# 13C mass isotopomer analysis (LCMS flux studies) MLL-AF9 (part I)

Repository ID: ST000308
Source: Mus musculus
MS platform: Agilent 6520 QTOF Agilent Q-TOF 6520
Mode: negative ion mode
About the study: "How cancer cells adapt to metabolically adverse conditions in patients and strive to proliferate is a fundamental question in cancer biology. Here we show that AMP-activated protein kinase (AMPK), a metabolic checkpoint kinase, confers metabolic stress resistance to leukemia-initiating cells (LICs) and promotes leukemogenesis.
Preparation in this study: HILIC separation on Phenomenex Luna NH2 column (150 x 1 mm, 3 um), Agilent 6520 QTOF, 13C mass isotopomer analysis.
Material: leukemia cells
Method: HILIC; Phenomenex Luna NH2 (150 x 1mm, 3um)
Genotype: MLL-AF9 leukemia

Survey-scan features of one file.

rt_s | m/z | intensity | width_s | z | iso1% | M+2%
1504 | 275.936 | 1.5e3 | 10 | - | - | -
1514 | 518.849 | 1.5e3 | 83 | - | - | -
1518 | 217.002 | 1.2e3 | 105 | - | - | -
1518 | 315.904 | 1.2e3 | 32 | - | - | -
1519 | 275.933 | 1.7e3 | 76 | - | - | -
1521 | 396.864 | 3.6e3 | 261 | - | - | -
1525 | 442.870 | 1.2e3 | 42 | - | - | -
1534 | 982.994 | 1.2e3 | 7 | - | - | -
1544 | 705.993 | 1.6e3 | 4 | - | - | -
1546 | 209.934 | 1.6e3 | 71 | - | - | -
1546 | 195.809 | 1.3e3 | 72 | - | - | -
1555 | 805.986 | 5.7e3 | 4 | - | - | -
1555 | 263.005 | 3.1e3 | 160 | - | - | -
1556 | 474.842 | 1.2e3 | 26 | - | - | -
1557 | 198.954 | 1.9e3 | 62 | - | - | -
1563 | 397.863 | 1.2e3 | 33 | - | - | -
1570 | 288.910 | 2.9e3 | 163 | - | - | -
1571 | 379.906 | 1.2e3 | 13 | - | - | -
1572 | 274.880 | 1.9e3 | 113 | - | - | -
1577 | 234.922 | 5.0e3 | 141 | 1 | 13 | 7
1577 | 160.841 | 2.4e3 | 456 | - | - | -
1578 | 162.838 | 2.3e3 | 308 | - | - | -
1578 | 352.856 | 1.2e3 | 23 | - | - | -
1580 | 249.037 | 1.5e3 | 59 | - | - | -
1580 | 345.087 | 1.2e3 | 12 | - | - | -
1582 | 664.317 | 4.7e3 | 11 | - | - | -
1582 | 666.316 | 2.8e3 | 13 | 1 | 41 | -
1582 | 257.819 | 1.6e3 | 22 | - | - | -
1582 | 138.934 | 1.4e3 | 35 | - | - | -
1582 | 287.912 | 1.3e3 | 51 | - | - | -
1583 | 155.946 | 5.0e3 | 296 | - | - | -
1583 | 233.924 | 4.9e3 | 337 | - | - | -
1583 | 665.330 | 2.2e3 | 44 | - | - | -
1583 | 293.890 | 1.9e3 | 34 | - | - | -
1583 | 488.256 | 1.2e3 | 8 | - | - | -
1584 | 310.901 | 3.2e3 | 49 | - | - | -
1584 | 274.878 | 2.1e3 | 9 | - | - | -
1584 | 294.888 | 1.6e3 | 43 | - | - | -
1584 | 543.276 | 1.2e3 | 12 | - | - | -
1585 | 255.821 | 1.8e3 | 27 | - | - | -
